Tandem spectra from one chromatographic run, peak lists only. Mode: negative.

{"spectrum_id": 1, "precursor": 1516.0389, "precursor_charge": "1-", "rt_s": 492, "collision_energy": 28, "peakList": [[140.0127, 73], [253.2173, 423], [255.2331, 270], [259.2431, 66], [281.2285, 87], [303.2339, 553], [736.4935, 999], [737.4915, 71], [760.4937, 747], [1516.0162, 62]]}

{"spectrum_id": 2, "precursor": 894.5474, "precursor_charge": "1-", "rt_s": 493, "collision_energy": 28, "peakList": [[68.9949, 246], [112.9860, 999], [279.2334, 71], [283.2652, 48], [300.9691, 35], [834.5673, 59]]}

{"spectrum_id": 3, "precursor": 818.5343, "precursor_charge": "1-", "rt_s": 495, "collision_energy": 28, "peakList": [[78.9586, 181], [152.9963, 304], [279.2332, 999], [280.2370, 290], [281.2487, 234], [283.2646, 889], [295.2281, 195], [301.2181, 339], [766.5438, 355], [818.5372, 909]]}

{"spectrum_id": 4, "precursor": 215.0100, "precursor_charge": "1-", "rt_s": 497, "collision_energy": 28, "peakList": [[59.0142, 21], [66.9233, 10], [113.0612, 11], [121.1603, 10], [125.0973, 15], [171.0199, 11], [171.1024, 31], [197.1195, 12], [215.0103, 999]]}

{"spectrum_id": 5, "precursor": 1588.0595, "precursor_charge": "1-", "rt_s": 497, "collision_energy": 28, "peakList": [[152.9959, 365], [212.7838, 136], [255.2332, 960], [300.9875, 52], [303.2340, 174], [391.2270, 205], [409.2360, 86], [695.4639, 96], [782.5002, 999], [783.5028, 96]]}

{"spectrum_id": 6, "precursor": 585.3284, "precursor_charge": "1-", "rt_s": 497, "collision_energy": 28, "peakList": [[114.1482, 44], [145.9515, 38], [159.0850, 999], [217.2592, 73], [274.2599, 43], [368.7927, 43]]}

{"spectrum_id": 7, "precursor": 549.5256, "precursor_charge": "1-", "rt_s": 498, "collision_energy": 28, "peakList": [[61.0588, 24], [61.0626, 12], [87.0198, 7], [232.1484, 6], [250.8166, 6], [300.9743, 26], [471.9582, 6], [549.5264, 999]]}

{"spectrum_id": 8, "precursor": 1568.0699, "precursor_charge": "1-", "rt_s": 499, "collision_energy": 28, "peakList": [[257.2277, 123], [279.2333, 236], [281.2489, 471], [282.2517, 121], [301.2180, 364], [302.2213, 110], [303.2333, 223], [736.4932, 98], [762.5089, 999], [763.5120, 828]]}

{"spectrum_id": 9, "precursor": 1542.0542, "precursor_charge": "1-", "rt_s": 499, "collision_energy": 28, "peakList": [[140.0121, 43], [196.0373, 35], [203.1796, 22], [255.2332, 448], [257.2280, 81], [301.2180, 320], [452.2773, 50], [736.4931, 999], [737.4974, 99], [1542.0706, 34]]}

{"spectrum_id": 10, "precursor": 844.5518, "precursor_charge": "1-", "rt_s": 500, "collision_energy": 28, "peakList": [[78.9587, 135], [96.9699, 34], [152.9962, 311], [194.0227, 62], [250.0489, 38], [283.2664, 999], [284.2713, 54], [327.2336, 250], [419.2573, 186], [844.5516, 841]]}

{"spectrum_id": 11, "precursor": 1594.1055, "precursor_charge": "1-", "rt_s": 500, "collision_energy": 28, "peakList": [[241.2175, 309], [255.2331, 460], [279.2335, 999], [303.2329, 155], [327.2337, 294], [728.5255, 524], [762.5101, 307], [788.5388, 676], [790.5414, 679], [850.5623, 496]]}

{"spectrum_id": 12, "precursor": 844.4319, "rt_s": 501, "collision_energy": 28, "peakList": [[78.9587, 128], [96.9701, 39], [152.9961, 313], [194.0224, 62], [250.0487, 38], [283.2665, 999], [284.2706, 46], [327.2336, 266], [419.2579, 185], [534.3189, 34]]}

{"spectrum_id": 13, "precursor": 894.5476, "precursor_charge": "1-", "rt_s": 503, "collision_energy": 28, "peakList": [[68.9949, 316], [112.9860, 999], [255.2328, 44], [894.5598, 47]]}

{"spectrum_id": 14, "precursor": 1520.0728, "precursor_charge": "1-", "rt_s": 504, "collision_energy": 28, "peakList": [[140.0132, 124], [217.2606, 148], [255.2322, 114], [277.2179, 580], [279.2334, 795], [281.2494, 274], [300.9696, 85], [712.4899, 155], [738.5103, 999], [1520.0646, 81]]}

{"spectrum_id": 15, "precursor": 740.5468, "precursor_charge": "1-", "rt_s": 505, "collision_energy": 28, "peakList": [[78.9589, 31], [152.9962, 93], [171.0063, 24], [241.2175, 377], [242.2212, 28], [287.2861, 20], [288.2932, 999], [289.2969, 64], [300.9497, 21], [740.5471, 395]]}

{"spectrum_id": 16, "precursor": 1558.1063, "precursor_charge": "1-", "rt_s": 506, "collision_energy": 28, "peakList": [[253.2175, 982], [255.2332, 999], [281.2494, 86], [300.9532, 109], [303.2337, 663], [480.3076, 86], [716.5244, 581], [766.5396, 705], [776.5427, 525], [826.5627, 541]]}

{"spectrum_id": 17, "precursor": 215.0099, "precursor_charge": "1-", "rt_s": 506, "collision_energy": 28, "peakList": [[57.0348, 20], [59.0142, 26], [106.9813, 17], [113.0614, 12], [118.0591, 11], [153.1288, 18], [160.9628, 11], [171.1037, 27], [197.1183, 24], [215.0101, 999]]}

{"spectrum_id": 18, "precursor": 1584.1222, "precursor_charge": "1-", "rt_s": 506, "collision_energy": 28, "peakList": [[253.2175, 257], [255.2333, 999], [279.2334, 828], [281.2491, 426], [303.2338, 770], [742.5405, 555], [763.5107, 253], [766.5401, 613], [802.5618, 486], [826.5620, 550]]}

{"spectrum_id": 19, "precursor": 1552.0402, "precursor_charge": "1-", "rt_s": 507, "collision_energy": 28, "peakList": [[255.2334, 533], [281.2491, 519], [282.2520, 160], [283.2436, 296], [327.2336, 483], [328.2365, 142], [762.5085, 999], [763.5118, 923], [788.5247, 966], [789.5286, 974]]}

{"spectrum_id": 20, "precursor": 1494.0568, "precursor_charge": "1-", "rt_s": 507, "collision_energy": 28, "peakList": [[140.0120, 64], [255.2328, 548], [256.2375, 124], [283.2436, 149], [284.2466, 53], [300.9674, 74], [327.2338, 247], [328.2379, 102], [762.5089, 999], [763.5123, 940]]}

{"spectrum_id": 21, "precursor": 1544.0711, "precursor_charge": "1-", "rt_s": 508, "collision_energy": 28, "peakList": [[140.0119, 24], [196.0377, 28], [255.2333, 333], [283.2433, 92], [300.9411, 27], [300.9833, 47], [327.2337, 184], [452.2798, 31], [762.5093, 999], [763.5082, 85]]}

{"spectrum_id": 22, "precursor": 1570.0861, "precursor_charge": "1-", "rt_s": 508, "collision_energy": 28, "peakList": [[255.2327, 270], [281.2498, 385], [283.2426, 154], [300.9545, 234], [327.2338, 313], [762.5066, 880], [763.5118, 160], [788.5242, 999], [789.5316, 91], [1322.2281, 75]]}

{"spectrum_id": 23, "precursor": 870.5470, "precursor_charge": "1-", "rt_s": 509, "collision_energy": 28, "peakList": [[68.9949, 411], [112.9860, 999], [255.2327, 22], [279.2345, 39], [300.9693, 119], [698.4915, 21], [870.5555, 64]]}

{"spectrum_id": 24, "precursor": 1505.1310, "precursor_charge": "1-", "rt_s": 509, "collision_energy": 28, "peakList": [[168.0434, 503], [255.2332, 88], [279.2331, 192], [280.2355, 48], [281.2488, 84], [687.5450, 999], [688.5487, 755], [742.5363, 45], [747.5664, 263], [748.5690, 256]]}

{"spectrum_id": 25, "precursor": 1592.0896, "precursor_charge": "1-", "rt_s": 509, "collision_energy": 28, "peakList": [[152.9961, 339], [283.2650, 978], [284.2684, 39], [327.2343, 74], [419.2577, 180], [437.2679, 97], [747.4990, 105], [834.5306, 999], [835.5327, 99]]}

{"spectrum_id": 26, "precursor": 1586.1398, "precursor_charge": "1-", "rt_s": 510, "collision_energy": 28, "peakList": [[255.2331, 196], [279.2332, 999], [280.2368, 230], [281.2492, 255], [742.5398, 193], [768.5555, 203], [769.5602, 172], [802.5604, 166], [828.5780, 170], [829.5805, 158]]}

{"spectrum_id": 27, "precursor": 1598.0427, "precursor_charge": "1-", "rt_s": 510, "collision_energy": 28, "peakList": [[152.9964, 314], [212.8866, 118], [212.9121, 239], [283.2647, 999], [300.9563, 169], [419.2571, 123], [437.2643, 93], [747.4977, 118], [834.5310, 997], [835.5324, 160]]}

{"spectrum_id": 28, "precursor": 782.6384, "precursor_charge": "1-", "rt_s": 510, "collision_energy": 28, "peakList": [[73.9846, 86], [78.9587, 642], [168.0432, 671], [300.9489, 300], [300.9902, 165], [722.6173, 999], [723.6180, 110], [775.3134, 88], [782.6469, 92]]}

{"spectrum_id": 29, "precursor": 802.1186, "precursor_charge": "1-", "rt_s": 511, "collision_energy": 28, "peakList": [[78.9588, 24], [168.0431, 29], [224.0697, 26], [255.2334, 373], [279.2335, 999], [480.3104, 21], [742.5408, 485]]}

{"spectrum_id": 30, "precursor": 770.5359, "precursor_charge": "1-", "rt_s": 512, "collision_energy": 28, "peakList": [[78.9586, 47], [255.2340, 55], [255.7948, 43], [279.2335, 999], [280.2361, 150], [281.2442, 70], [283.2643, 302], [300.9556, 161], [432.4472, 45], [770.5419, 362]]}

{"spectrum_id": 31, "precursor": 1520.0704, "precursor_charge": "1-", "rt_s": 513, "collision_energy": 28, "peakList": [[140.0121, 42], [196.0379, 28], [229.1958, 20], [255.2331, 374], [283.2434, 108], [327.2335, 185], [452.2791, 39], [762.5088, 999], [763.5112, 85], [1520.0714, 27]]}

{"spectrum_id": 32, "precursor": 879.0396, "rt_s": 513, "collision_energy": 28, "peakList": [[78.9587, 108], [168.0431, 92], [224.0695, 68], [281.2499, 89], [283.2678, 819], [284.2725, 95], [327.2337, 372], [328.2365, 66], [818.5722, 999], [819.5760, 491]]}

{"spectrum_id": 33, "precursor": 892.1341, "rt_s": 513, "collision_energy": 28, "peakList": [[217.2572, 838], [283.2640, 808], [320.0147, 663], [450.5398, 800], [554.0312, 744], [681.2993, 814], [768.8523, 999], [831.5842, 864]]}

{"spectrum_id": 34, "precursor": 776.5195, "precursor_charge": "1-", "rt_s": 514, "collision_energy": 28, "peakList": [[78.9587, 105], [140.0122, 112], [196.0385, 88], [253.2176, 133], [269.2489, 999], [279.2336, 103], [280.2368, 124], [283.2402, 186], [327.2337, 517], [776.5291, 799]]}

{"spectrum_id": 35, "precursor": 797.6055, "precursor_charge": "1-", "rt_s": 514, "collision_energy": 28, "peakList": [[78.9588, 26], [168.0429, 30], [224.0691, 24], [241.2177, 380], [288.2931, 999], [289.2964, 75], [300.9631, 36], [737.5846, 379], [738.5922, 54], [797.6085, 62]]}

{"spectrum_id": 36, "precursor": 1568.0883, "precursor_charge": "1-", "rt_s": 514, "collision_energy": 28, "peakList": [[152.9961, 315], [279.2338, 50], [283.2650, 771], [303.2338, 173], [419.2589, 154], [437.2692, 80], [723.4918, 106], [772.5274, 58], [810.5303, 999], [811.5319, 127]]}

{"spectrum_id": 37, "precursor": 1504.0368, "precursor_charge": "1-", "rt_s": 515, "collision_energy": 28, "peakList": [[255.2332, 440], [281.2491, 335], [300.9836, 118], [303.2336, 828], [738.5100, 869], [739.5085, 116], [746.5126, 317], [763.5123, 116], [764.5248, 999], [765.5203, 109]]}

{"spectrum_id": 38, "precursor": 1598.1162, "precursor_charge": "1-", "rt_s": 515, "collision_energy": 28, "peakList": [[255.2332, 113], [259.2433, 51], [281.2491, 350], [303.2337, 487], [329.2490, 45], [762.5100, 77], [763.5128, 105], [764.5242, 999], [765.5278, 94], [1598.1157, 54]]}

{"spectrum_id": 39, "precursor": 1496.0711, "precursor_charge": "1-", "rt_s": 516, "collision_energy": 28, "peakList": [[192.0952, 111], [255.2325, 396], [279.2327, 267], [300.9706, 999], [303.2322, 455], [738.5052, 766], [743.3848, 138], [747.5118, 249], [1321.7166, 150], [1366.1324, 160]]}

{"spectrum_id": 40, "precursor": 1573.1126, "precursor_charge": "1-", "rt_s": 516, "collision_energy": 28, "peakList": [[140.0120, 44], [255.2333, 99], [279.2332, 999], [281.2488, 430], [303.2336, 116], [304.2371, 57], [738.5084, 114], [739.5120, 166], [740.5236, 996], [741.5278, 88]]}

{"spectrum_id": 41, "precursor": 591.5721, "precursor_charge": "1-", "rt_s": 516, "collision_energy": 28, "peakList": [[147.8897, 6], [147.9033, 8], [300.9607, 41], [591.5725, 999]]}

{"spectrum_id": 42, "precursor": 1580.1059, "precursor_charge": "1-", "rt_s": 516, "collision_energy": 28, "peakList": [[140.0119, 29], [196.0381, 46], [239.2381, 25], [283.2423, 121], [327.2336, 204], [418.2731, 42], [436.2836, 134], [746.5140, 999], [747.5132, 85], [1580.1031, 43]]}

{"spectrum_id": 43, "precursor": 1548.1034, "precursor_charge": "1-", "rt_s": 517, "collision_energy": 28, "peakList": [[140.0121, 39], [196.0383, 29], [255.2332, 378], [256.2366, 87], [279.2333, 999], [280.2366, 253], [452.2789, 29], [714.5089, 592], [715.5121, 452], [716.5139, 22]]}

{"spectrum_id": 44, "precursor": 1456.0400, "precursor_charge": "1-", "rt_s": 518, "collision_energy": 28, "peakList": [[140.0121, 39], [255.2332, 202], [279.2333, 999], [280.2375, 45], [281.2491, 198], [305.2498, 34], [714.5086, 425], [715.5128, 48], [740.5247, 467], [741.5266, 59]]}

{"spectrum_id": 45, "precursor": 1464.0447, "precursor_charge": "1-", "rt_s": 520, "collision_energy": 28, "peakList": [[214.8484, 310], [255.2323, 451], [279.2332, 999], [300.9581, 314], [303.2320, 336], [329.2497, 440], [714.5083, 668], [715.5111, 348], [748.5222, 713], [749.5308, 941]]}

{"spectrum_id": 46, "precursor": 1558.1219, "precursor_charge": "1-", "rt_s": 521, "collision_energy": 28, "peakList": [[196.0380, 39], [259.2440, 36], [303.2334, 302], [329.2495, 318], [436.2834, 71], [462.2981, 50], [722.5162, 49], [748.5295, 999], [749.5320, 85], [1558.1412, 48]]}

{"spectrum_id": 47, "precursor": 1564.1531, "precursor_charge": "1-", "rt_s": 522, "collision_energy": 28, "peakList": [[168.0435, 23], [255.2332, 371], [281.2490, 999], [282.2522, 38], [480.3098, 35], [744.5562, 468], [745.5613, 38], [804.5773, 445], [805.5801, 46]]}

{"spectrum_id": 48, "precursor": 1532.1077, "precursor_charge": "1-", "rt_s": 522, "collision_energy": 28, "peakList": [[140.0119, 35], [259.2431, 62], [300.9565, 38], [303.2337, 609], [304.2364, 33], [418.2718, 58], [436.2851, 129], [722.5140, 999], [723.5159, 100], [1532.1105, 34]]}

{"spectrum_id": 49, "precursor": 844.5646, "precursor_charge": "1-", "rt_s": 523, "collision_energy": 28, "peakList": [[68.0114, 92], [135.9677, 93], [217.9176, 98], [283.2649, 733], [300.9575, 772], [303.2345, 999], [506.8976, 110], [667.1038, 103], [794.5726, 840], [795.5781, 160]]}

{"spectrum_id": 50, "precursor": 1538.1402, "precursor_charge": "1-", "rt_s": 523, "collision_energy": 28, "peakList": [[168.0429, 31], [255.2332, 999], [256.2365, 38], [281.2491, 631], [480.3093, 45], [718.5398, 256], [744.5564, 288], [778.5616, 255], [779.5620, 29], [804.5771, 282]]}

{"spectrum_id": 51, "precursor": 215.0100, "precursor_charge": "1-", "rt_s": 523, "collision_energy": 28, "peakList": [[73.0291, 15], [171.1033, 15], [197.1187, 16], [215.0102, 999]]}

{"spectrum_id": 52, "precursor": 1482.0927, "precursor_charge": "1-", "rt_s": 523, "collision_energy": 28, "peakList": [[140.0119, 39], [196.0381, 56], [239.2375, 39], [259.2432, 67], [303.2337, 720], [418.2744, 47], [436.2860, 116], [722.5137, 999], [723.5157, 131], [1482.0920, 47]]}

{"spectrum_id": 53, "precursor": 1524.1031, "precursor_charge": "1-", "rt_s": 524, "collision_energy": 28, "peakList": [[140.0119, 33], [196.0382, 26], [229.1953, 22], [283.2678, 347], [327.2335, 198], [480.3095, 40], [790.5404, 999], [791.5446, 105], [1524.1018, 26]]}

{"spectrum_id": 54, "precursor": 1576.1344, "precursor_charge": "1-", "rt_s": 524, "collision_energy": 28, "peakList": [[140.0120, 67], [196.0382, 52], [283.2676, 585], [284.2719, 147], [327.2337, 298], [328.2373, 88], [480.3096, 59], [790.5408, 999], [791.5439, 961], [792.5493, 53]]}

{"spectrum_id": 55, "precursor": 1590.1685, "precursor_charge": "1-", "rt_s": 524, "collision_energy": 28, "peakList": [[168.0431, 57], [224.0693, 46], [255.2333, 357], [279.2334, 944], [281.2491, 999], [283.2647, 359], [744.5562, 482], [770.5717, 508], [804.5773, 422], [830.5934, 455]]}

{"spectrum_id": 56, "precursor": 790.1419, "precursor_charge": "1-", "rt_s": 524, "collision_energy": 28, "peakList": [[59.0141, 68], [78.9587, 79], [140.0121, 129], [196.0383, 87], [229.1963, 58], [283.2678, 999], [327.2337, 644], [480.3099, 89]]}

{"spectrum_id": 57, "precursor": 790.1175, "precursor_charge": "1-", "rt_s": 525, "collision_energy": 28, "peakList": [[59.0141, 52], [78.9587, 92], [140.0122, 130], [196.0385, 91], [229.1959, 50], [283.2674, 999], [300.9657, 46], [327.2338, 621], [480.3084, 70]]}

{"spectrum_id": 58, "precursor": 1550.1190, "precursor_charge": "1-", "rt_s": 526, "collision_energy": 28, "peakList": [[283.2664, 999], [284.2722, 129], [303.2335, 553], [327.2340, 288], [328.2377, 100], [480.3111, 107], [766.5403, 915], [790.5406, 965], [791.5438, 989], [792.5508, 93]]}

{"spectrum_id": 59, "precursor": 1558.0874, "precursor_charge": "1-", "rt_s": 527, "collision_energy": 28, "peakList": [[140.0119, 70], [196.0379, 60], [283.2664, 639], [303.2337, 428], [327.2333, 175], [480.3105, 74], [766.5403, 696], [767.5406, 75], [790.5402, 999], [791.5425, 89]]}

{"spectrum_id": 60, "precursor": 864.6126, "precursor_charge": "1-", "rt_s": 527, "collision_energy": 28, "peakList": [[78.9586, 280], [152.9961, 264], [241.0118, 294], [281.2498, 332], [282.2523, 207], [283.2696, 368], [284.2688, 205], [327.2335, 312], [804.5933, 999], [805.6005, 183]]}

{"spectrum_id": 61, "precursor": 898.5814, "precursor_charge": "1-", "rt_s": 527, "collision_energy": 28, "peakList": [[68.9949, 364], [112.9860, 999], [279.2330, 44], [283.2643, 56], [300.9673, 67], [303.2337, 32], [898.5872, 60]]}

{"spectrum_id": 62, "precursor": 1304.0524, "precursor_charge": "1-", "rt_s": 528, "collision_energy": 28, "peakList": [[140.0119, 37], [196.0382, 27], [259.2430, 44], [283.2647, 431], [284.2669, 23], [303.2336, 552], [304.2369, 30], [480.3080, 42], [766.5403, 999], [767.5444, 144]]}

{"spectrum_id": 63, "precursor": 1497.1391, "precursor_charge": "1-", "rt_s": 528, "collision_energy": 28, "peakList": [[140.0124, 47], [196.0380, 40], [259.2432, 77], [283.2646, 574], [303.2337, 827], [304.2374, 41], [480.3110, 62], [766.5403, 999], [767.5455, 103], [1497.1429, 272]]}

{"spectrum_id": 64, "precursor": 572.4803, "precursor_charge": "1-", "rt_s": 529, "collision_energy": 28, "peakList": [[107.8725, 366], [132.0526, 309], [172.8324, 341], [212.9587, 646], [212.9823, 999], [233.2627, 324], [300.9564, 739], [555.7577, 315], [572.4731, 534]]}

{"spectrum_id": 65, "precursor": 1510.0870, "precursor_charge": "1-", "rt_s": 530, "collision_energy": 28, "peakList": [[140.0121, 57], [279.2334, 726], [281.2492, 82], [283.2646, 672], [303.2336, 520], [480.3094, 58], [742.5403, 709], [743.5431, 59], [766.5405, 999], [767.5432, 93]]}

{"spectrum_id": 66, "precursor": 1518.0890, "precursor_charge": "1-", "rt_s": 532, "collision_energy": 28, "peakList": [[279.2332, 999], [280.2366, 201], [283.2672, 440], [327.2334, 187], [464.3144, 110], [742.5404, 688], [743.5432, 276], [750.5439, 123], [766.5393, 150], [774.5455, 880]]}

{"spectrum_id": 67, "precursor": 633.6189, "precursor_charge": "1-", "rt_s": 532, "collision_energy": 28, "peakList": [[70.4016, 29], [70.4066, 14], [300.9586, 7], [633.6196, 999]]}

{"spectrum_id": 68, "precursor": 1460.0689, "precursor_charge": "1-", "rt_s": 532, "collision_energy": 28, "peakList": [[140.0119, 58], [255.2331, 228], [279.2333, 999], [280.2370, 41], [281.2492, 471], [283.2645, 390], [716.5245, 433], [717.5286, 46], [742.5404, 873], [743.5405, 81]]}

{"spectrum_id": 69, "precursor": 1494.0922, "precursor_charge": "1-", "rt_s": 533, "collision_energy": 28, "peakList": [[140.0120, 75], [279.2332, 999], [280.2367, 59], [283.2647, 356], [303.2335, 596], [464.3140, 125], [742.5401, 840], [743.5416, 100], [750.5449, 979], [751.5469, 113]]}

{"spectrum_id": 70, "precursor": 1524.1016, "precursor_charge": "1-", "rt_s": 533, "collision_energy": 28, "peakList": [[196.0386, 103], [279.2332, 999], [283.2647, 410], [297.2806, 420], [303.2336, 720], [742.5405, 727], [750.5449, 203], [751.5516, 109], [776.5610, 106], [780.5563, 975]]}

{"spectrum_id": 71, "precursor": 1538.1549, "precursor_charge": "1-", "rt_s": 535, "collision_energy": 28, "peakList": [[140.0124, 36], [196.0381, 42], [259.2435, 75], [303.2338, 695], [446.3050, 55], [464.3149, 146], [750.5455, 999], [751.5494, 97], [768.5548, 36], [1538.1602, 57]]}

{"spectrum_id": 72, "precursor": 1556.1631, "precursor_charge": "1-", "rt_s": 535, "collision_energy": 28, "peakList": [[279.2333, 62], [283.2647, 537], [303.2336, 56], [305.2494, 966], [331.2646, 138], [767.5435, 57], [768.5560, 999], [769.5601, 112], [794.5723, 163], [1556.1650, 75]]}

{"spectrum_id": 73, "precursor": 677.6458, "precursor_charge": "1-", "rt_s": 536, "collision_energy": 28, "peakList": [[118.8353, 18], [255.2346, 43], [256.2374, 25], [300.9707, 141], [494.3319, 18], [557.9644, 21], [615.6439, 128], [659.6369, 185], [660.6437, 29], [677.6461, 999]]}

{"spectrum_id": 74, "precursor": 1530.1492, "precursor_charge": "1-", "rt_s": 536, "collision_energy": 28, "peakList": [[140.0118, 61], [279.2333, 999], [280.2361, 55], [283.2647, 507], [303.2332, 48], [305.2493, 365], [742.5400, 844], [743.5439, 86], [768.5562, 326], [1530.1656, 71]]}

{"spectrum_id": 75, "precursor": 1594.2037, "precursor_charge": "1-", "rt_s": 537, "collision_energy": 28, "peakList": [[255.2332, 879], [281.2490, 999], [283.2646, 822], [746.5717, 321], [772.5870, 358], [773.5915, 292], [806.5920, 335], [807.5963, 283], [832.6086, 315], [833.6122, 302]]}

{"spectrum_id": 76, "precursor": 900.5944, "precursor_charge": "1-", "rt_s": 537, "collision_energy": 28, "peakList": [[68.9949, 284], [112.9860, 999], [281.2503, 46], [283.2654, 34], [349.2753, 32], [900.6059, 35]]}

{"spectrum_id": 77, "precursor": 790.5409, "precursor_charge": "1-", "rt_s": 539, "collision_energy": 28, "peakList": [[78.9588, 227], [140.0121, 122], [152.9966, 84], [255.2339, 151], [283.2672, 999], [284.2716, 94], [327.2341, 529], [329.2495, 193], [730.5812, 106], [790.5479, 889]]}

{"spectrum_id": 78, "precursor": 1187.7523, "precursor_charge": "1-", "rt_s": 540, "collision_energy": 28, "peakList": [[96.9699, 37], [152.9961, 999], [171.0066, 33], [279.2333, 599], [280.2369, 34], [281.2489, 261], [415.2262, 65], [433.2364, 135], [697.4814, 40], [1187.7528, 898]]}

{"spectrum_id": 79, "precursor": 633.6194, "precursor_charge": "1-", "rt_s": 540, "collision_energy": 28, "peakList": [[300.9787, 13], [633.6198, 999]]}

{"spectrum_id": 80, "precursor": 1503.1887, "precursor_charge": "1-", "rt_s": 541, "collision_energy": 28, "peakList": [[140.0121, 42], [196.0381, 31], [255.2333, 83], [281.2491, 999], [282.2524, 257], [283.2646, 418], [284.2680, 100], [309.2805, 89], [744.5559, 410], [745.5593, 347]]}

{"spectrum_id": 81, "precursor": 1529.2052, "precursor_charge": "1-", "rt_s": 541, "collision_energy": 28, "peakList": [[279.2332, 322], [281.2490, 999], [282.2523, 269], [283.2644, 562], [307.2650, 490], [309.2806, 166], [744.5555, 368], [745.5594, 305], [770.5712, 299], [771.5743, 287]]}

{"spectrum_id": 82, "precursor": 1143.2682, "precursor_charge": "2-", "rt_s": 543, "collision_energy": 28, "peakList": [[168.0435, 252], [300.9558, 125], [306.0831, 132], [743.6087, 999], [744.6124, 410], [803.6247, 216], [804.6245, 153], [1482.9143, 373], [1483.9132, 338], [1484.9155, 148]]}

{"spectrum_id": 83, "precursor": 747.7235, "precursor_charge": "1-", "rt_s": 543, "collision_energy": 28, "peakList": [[59.0141, 567], [78.9588, 113], [255.2328, 158], [281.2489, 172], [282.2523, 217], [283.2591, 171], [284.2651, 93], [285.2705, 68], [687.5453, 57], [747.7192, 999]]}

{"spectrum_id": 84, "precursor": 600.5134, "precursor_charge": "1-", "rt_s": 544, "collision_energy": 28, "peakList": [[109.0557, 83], [217.2309, 130], [233.9268, 82], [243.8349, 81], [600.5139, 999]]}

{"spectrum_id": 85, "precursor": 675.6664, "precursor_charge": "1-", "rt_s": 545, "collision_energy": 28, "peakList": [[75.0735, 27], [75.0790, 15], [168.9116, 6], [168.9298, 5], [675.6666, 999]]}

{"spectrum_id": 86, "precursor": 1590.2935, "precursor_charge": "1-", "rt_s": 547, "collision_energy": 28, "peakList": [[168.0433, 303], [757.6241, 999], [758.6283, 88], [817.6456, 313], [818.6466, 30]]}

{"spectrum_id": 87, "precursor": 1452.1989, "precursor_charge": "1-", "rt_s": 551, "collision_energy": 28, "peakList": [[168.0437, 582], [200.1831, 231], [217.2437, 283], [445.7527, 226], [771.6359, 999], [772.6401, 331], [831.6496, 385]]}

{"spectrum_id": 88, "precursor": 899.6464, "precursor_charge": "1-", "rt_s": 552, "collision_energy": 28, "peakList": [[68.9949, 340], [78.9587, 105], [96.9700, 34], [112.9860, 999], [125.0012, 75], [488.3508, 57], [700.5641, 45], [726.5883, 48], [771.6444, 54], [899.6511, 133]]}

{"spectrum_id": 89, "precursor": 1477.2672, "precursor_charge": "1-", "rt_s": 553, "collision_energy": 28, "peakList": [[168.0434, 344], [300.9472, 66], [300.9883, 50], [620.7747, 25], [771.6400, 999], [772.6367, 117], [797.6571, 73], [831.6613, 304], [832.6606, 38], [1202.7814, 26]]}

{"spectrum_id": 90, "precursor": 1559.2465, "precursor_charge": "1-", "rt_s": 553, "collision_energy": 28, "peakList": [[140.0121, 48], [168.0432, 64], [281.2488, 81], [283.2646, 362], [309.2807, 999], [311.2971, 82], [771.6395, 167], [772.5858, 523], [773.5935, 56], [1559.2524, 270]]}

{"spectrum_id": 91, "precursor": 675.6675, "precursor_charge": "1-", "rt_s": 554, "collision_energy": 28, "peakList": [[75.0738, 26], [75.0790, 20], [96.0296, 11], [300.9674, 43], [317.2247, 11], [336.7750, 10], [675.6669, 999]]}

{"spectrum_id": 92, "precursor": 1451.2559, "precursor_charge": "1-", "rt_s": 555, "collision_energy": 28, "peakList": [[168.0434, 602], [169.0461, 31], [217.2215, 34], [771.6400, 987], [772.4829, 49], [772.6428, 999], [773.6412, 54], [798.6578, 42], [831.6586, 315], [832.6614, 339]]}

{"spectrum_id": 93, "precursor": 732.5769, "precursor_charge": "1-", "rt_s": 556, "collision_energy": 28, "peakList": [[68.9949, 448], [112.9860, 999], [139.0073, 35], [300.9544, 22]]}

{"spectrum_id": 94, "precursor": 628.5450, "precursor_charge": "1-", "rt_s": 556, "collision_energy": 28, "peakList": [[107.8623, 74], [187.9668, 65], [217.2271, 137], [307.1275, 64], [628.5460, 999]]}

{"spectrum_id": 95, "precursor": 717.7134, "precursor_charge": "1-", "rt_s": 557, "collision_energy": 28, "peakList": [[300.9509, 6], [717.7141, 999]]}

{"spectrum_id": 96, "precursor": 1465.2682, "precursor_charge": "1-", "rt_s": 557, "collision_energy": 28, "peakList": [[152.9961, 531], [168.0431, 484], [279.2337, 915], [280.2363, 172], [281.2472, 199], [785.6543, 926], [786.6572, 999], [845.6751, 237], [846.6808, 326], [1305.9458, 182]]}

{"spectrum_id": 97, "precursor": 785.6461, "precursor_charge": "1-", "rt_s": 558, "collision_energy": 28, "peakList": [[78.9587, 999], [168.0434, 977], [281.2495, 28], [785.6557, 799]]}

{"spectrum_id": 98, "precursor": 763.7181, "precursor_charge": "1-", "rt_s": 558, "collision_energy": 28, "peakList": [[255.2334, 338], [256.2365, 205], [281.2479, 134], [300.9604, 196], [303.2328, 121], [327.2339, 150], [328.2370, 191], [717.7144, 999], [718.7213, 223], [745.7325, 56]]}

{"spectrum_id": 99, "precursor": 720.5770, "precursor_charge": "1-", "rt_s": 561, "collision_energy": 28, "peakList": [[68.9949, 418], [87.0087, 31], [112.9860, 999], [692.7045, 37]]}

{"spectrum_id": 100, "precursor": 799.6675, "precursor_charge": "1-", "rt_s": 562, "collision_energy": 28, "peakList": [[78.9587, 999], [168.0434, 928], [337.3127, 24], [799.6716, 835]]}

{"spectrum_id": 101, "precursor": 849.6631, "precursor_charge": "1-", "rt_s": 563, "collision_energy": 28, "peakList": [[78.9587, 598], [168.0434, 654], [300.9498, 50], [788.6740, 48], [789.6770, 165], [790.5406, 23], [799.6716, 999], [799.8466, 22], [800.6752, 178], [849.6628, 84]]}

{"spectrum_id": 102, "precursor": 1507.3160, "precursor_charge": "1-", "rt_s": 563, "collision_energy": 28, "peakList": [[168.0433, 367], [300.9408, 43], [300.9855, 51], [799.6711, 999], [800.6746, 126], [859.6928, 313], [860.6919, 36]]}

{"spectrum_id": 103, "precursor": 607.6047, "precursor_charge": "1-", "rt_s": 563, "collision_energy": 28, "peakList": [[59.0140, 159], [73.0290, 25], [152.1299, 18], [300.9714, 30], [351.3460, 34], [364.3609, 78], [365.3613, 86], [482.5021, 22], [561.6013, 102], [607.5998, 999]]}

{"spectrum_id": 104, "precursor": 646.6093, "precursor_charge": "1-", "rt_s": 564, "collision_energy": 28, "peakList": [[237.2227, 258], [263.2383, 140], [347.3328, 214], [364.3597, 149], [365.3423, 110], [390.3752, 855], [391.3782, 87], [406.3700, 105], [616.6045, 81], [646.6151, 999]]}

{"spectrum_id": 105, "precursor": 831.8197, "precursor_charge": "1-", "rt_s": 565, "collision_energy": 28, "peakList": [[59.0141, 355], [78.9587, 603], [168.0434, 710], [279.2344, 119], [280.2381, 99], [283.2646, 83], [300.9706, 143], [771.6429, 999], [772.6445, 275], [831.8160, 781]]}

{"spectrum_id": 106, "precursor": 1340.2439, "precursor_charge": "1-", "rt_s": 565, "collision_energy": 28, "peakList": [[300.9762, 138], [390.3736, 250], [391.3800, 92], [646.6147, 999], [647.6180, 817], [648.6151, 111], [692.6188, 513], [693.6238, 616], [718.7135, 163], [719.7137, 114]]}

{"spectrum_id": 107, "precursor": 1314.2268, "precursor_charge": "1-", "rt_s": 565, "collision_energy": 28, "peakList": [[300.9654, 86], [364.3593, 237], [390.3754, 213], [620.5993, 721], [621.5997, 134], [646.6148, 999], [647.6157, 137], [666.6044, 480], [692.6209, 604], [693.6180, 100]]}

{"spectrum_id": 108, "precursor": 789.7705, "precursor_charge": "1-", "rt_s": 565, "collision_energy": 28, "peakList": [[59.0140, 10], [281.2474, 11], [283.2670, 41], [300.9803, 23], [327.2346, 24], [727.7677, 39], [729.7134, 9], [771.7625, 103], [772.7571, 18], [789.7719, 999]]}

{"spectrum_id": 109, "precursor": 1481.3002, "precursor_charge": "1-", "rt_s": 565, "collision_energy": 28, "peakList": [[152.9960, 35], [168.0433, 528], [169.0463, 26], [279.2321, 55], [799.6711, 906], [800.6744, 999], [801.6812, 79], [859.6901, 250], [860.6939, 304], [861.6913, 31]]}

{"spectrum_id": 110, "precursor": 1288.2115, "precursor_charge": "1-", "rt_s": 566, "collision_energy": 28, "peakList": [[237.2219, 54], [300.9643, 101], [321.3178, 53], [338.3426, 40], [364.3592, 223], [590.5881, 54], [620.5989, 999], [621.6022, 136], [666.6044, 627], [667.6027, 98]]}

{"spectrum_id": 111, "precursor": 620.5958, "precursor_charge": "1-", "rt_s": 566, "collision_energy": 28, "peakList": [[237.2228, 210], [263.2383, 131], [321.3172, 233], [338.3440, 156], [339.3269, 98], [364.3596, 772], [380.3544, 94], [572.5783, 65], [590.5887, 76], [620.5995, 999]]}

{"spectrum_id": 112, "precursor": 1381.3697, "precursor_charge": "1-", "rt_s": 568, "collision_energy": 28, "peakList": [[152.9961, 68], [213.1864, 26], [279.2333, 303], [280.2366, 34], [747.4820, 113], [747.9818, 79], [748.4808, 28], [759.7609, 785], [760.7645, 999], [761.7682, 94]]}

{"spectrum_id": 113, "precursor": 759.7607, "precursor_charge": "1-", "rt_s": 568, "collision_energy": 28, "peakList": [[68.9952, 6], [112.9864, 18], [139.0074, 15], [189.9342, 7], [189.9538, 8], [279.2322, 6], [300.9587, 15], [759.7613, 999]]}

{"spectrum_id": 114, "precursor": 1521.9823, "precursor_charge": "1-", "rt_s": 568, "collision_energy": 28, "peakList": [[152.9961, 492], [169.1068, 28], [279.2332, 999], [280.2368, 50], [305.2494, 264], [327.2334, 57], [415.2261, 88], [433.2359, 51], [721.4847, 28], [1521.9814, 839]]}

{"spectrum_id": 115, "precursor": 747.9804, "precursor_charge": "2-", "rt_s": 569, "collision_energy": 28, "peakList": [[112.9859, 114], [152.9960, 125], [279.2332, 999], [280.2365, 183], [327.2336, 84], [329.2489, 29], [415.2255, 87], [687.5453, 31], [719.7285, 27], [747.9844, 194]]}

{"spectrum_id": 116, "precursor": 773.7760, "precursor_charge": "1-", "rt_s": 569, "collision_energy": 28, "peakList": [[78.9587, 35], [85.9753, 24], [85.9816, 15], [112.9861, 29], [139.0074, 48], [140.0121, 41], [279.2345, 18], [300.9543, 26], [729.7779, 11], [773.7766, 999]]}

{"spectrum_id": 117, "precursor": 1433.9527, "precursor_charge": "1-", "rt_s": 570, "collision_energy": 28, "peakList": [[152.9961, 478], [265.2174, 348], [266.2206, 86], [279.2332, 999], [280.2367, 280], [401.2101, 35], [415.2259, 69], [416.2304, 27], [433.2354, 39], [1433.9705, 46]]}

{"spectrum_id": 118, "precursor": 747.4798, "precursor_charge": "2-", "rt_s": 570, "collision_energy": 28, "peakList": [[112.9860, 241], [152.9962, 120], [279.2332, 999], [280.2366, 126], [327.2329, 103], [415.2257, 98], [687.5460, 69], [719.7295, 48], [729.7122, 26], [1167.7323, 29]]}

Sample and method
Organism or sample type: Mus musculus
Instrument: Thermo Q Exactive HF hybrid Orbitrap
Study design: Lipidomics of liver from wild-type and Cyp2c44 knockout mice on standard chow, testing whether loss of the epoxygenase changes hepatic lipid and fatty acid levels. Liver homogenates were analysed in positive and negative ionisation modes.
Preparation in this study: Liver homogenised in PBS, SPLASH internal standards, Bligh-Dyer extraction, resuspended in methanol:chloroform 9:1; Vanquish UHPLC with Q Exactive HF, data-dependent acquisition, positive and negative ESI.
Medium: standard chow diet
Material: liver
Dataset: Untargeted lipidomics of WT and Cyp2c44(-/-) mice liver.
